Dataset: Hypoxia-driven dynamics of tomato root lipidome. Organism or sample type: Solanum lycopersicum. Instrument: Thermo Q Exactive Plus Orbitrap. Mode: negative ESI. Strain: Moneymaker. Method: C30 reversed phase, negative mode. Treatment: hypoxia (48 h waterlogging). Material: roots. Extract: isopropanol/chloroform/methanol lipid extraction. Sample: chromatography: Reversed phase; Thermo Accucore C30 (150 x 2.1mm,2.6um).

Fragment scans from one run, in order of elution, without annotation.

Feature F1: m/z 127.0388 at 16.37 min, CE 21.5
{"mass": [70.3990, 70.3947, 83.0488, 101.1630, 53.1678, 61.0301, 118.3806],
 "I": [999, 566, 470, 209, 204, 187, 177]}

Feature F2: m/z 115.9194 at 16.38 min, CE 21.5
{"mass": [115.9194, 99.9244, 97.2666],
 "I": [999, 114, 10]}

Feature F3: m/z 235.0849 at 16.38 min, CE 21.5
{"mass": [145.0160, 146.9584, 90.9320, 128.9840, 102.9319, 173.0107, 106.9270, 103.9185, 178.0399, 60.0910, 80.8673, 89.9242, 96.8950],
 "I": [999, 664, 518, 499, 394, 299, 277, 244, 198, 180, 175, 168, 156]}

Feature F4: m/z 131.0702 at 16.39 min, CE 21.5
{"mass": [113.9249, 87.0437, 131.0699, 99.9244, 85.0643, 98.9375],
 "I": [999, 589, 480, 362, 221, 91]}

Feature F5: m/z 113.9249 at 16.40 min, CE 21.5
{"mass": [68.9943, 113.9250, 69.9976, 68.9226, 97.9299, 59.0486, 58.9094, 57.0330, 84.9667],
 "I": [999, 984, 927, 722, 129, 24, 23, 21, 21]}

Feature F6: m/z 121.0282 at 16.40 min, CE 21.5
{"mass": [121.0282, 94.0282, 118.9902],
 "I": [999, 25, 17]}

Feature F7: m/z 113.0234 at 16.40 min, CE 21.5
{"mass": [68.9943],
 "I": [999]}

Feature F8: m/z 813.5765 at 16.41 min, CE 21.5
{"mass": [269.2489, 279.2334, 726.5195, 81.0524, 758.8173, 301.8444, 67.1000, 257.0657, 355.2109, 253.0909, 130.9467],
 "I": [999, 674, 239, 79, 76, 73, 70, 65, 65, 64, 61]}

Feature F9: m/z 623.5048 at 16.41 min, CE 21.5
{"mass": [623.5052, 547.9945, 469.1223, 541.5933, 66.9550, 359.9282],
 "I": [999, 21, 20, 19, 19, 17]}

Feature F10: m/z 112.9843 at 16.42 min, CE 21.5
{"mass": [68.9943, 112.9842],
 "I": [999, 108]}

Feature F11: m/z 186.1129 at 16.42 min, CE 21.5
{"mass": [186.1128, 125.0959, 158.8921, 142.8972, 169.0856, 97.0641, 104.1252, 161.9563],
 "I": [999, 557, 89, 60, 34, 23, 22, 20]}

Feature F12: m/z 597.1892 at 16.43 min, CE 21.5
{"mass": [158.9745, 115.9195, 100.9324, 112.9842, 451.2373, 140.9229, 170.8853, 99.9155],
 "I": [999, 440, 201, 97, 65, 64, 61, 58]}

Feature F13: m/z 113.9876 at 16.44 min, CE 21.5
{"mass": [68.9943, 69.9976, 113.9876, 97.9298, 70.0281],
 "I": [999, 741, 154, 125, 21]}

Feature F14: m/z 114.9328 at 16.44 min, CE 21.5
{"mass": [114.9328, 99.9244, 68.9943, 97.9298, 97.9866, 71.0125],
 "I": [999, 512, 331, 110, 21, 20]}

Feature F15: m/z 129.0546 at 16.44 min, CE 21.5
{"mass": [85.0278, 129.0544, 78.9988, 86.0599],
 "I": [999, 423, 330, 311]}

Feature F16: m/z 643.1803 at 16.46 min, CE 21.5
{"mass": [158.9744, 115.9195, 100.9321, 308.1639, 450.4071, 426.6602, 124.1260, 53.0115, 50.9433],
 "I": [999, 431, 187, 61, 56, 55, 53, 46, 46]}

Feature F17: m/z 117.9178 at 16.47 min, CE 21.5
{"mass": [99.9244, 117.9179, 100.9244, 101.9230],
 "I": [999, 381, 161, 44]}

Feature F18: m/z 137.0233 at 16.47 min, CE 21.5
{"mass": [137.0235, 93.0331, 75.9771],
 "I": [999, 682, 116]}

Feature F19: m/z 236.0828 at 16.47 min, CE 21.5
{"mass": [178.0403, 176.0246, 71.0576, 236.0827, 174.0089, 91.9298, 103.9187, 135.9929, 61.9984, 53.0243],
 "I": [999, 793, 328, 305, 220, 214, 205, 94, 67, 64]}

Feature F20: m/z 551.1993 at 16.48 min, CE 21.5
{"mass": [112.9843, 68.9941, 186.1062, 291.0888, 110.8527],
 "I": [999, 111, 75, 67, 65]}

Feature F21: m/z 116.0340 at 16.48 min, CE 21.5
{"mass": [99.9243, 100.9245],
 "I": [999, 50]}

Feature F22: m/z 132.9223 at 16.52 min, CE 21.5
{"mass": [115.9194, 132.9222, 100.9322, 116.9197],
 "I": [999, 199, 70, 36]}

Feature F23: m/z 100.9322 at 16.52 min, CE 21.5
{"mass": [100.9322, 70.3416],
 "I": [999, 23]}

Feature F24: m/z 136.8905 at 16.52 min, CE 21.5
{"mass": [136.8905, 93.0331, 93.0445, 111.0344],
 "I": [999, 155, 24, 20]}

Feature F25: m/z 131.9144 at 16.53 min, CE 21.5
{"mass": [115.9194, 68.9784, 99.9243, 100.9323],
 "I": [999, 203, 69, 66]}

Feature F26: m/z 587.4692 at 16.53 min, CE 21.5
{"mass": [587.4678, 543.4755, 582.6515, 207.0148, 275.9448, 146.1057],
 "I": [999, 46, 18, 18, 17, 16]}

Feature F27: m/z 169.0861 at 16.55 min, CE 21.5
{"mass": [125.0959, 169.0858, 97.0645, 125.0592, 71.0486, 123.0798, 58.0649],
 "I": [999, 421, 80, 72, 63, 47, 42]}

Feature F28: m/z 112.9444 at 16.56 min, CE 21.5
{"mass": [68.9943],
 "I": [999]}

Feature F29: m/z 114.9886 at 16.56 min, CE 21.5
{"mass": [99.9244, 68.9943, 97.9300],
 "I": [999, 164, 136]}

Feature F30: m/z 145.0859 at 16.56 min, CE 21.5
{"mass": [115.9194, 100.9322, 116.9196, 101.9320, 99.9241, 116.9273, 83.0487, 101.0594, 99.0804],
 "I": [999, 599, 109, 60, 55, 50, 47, 44, 22]}
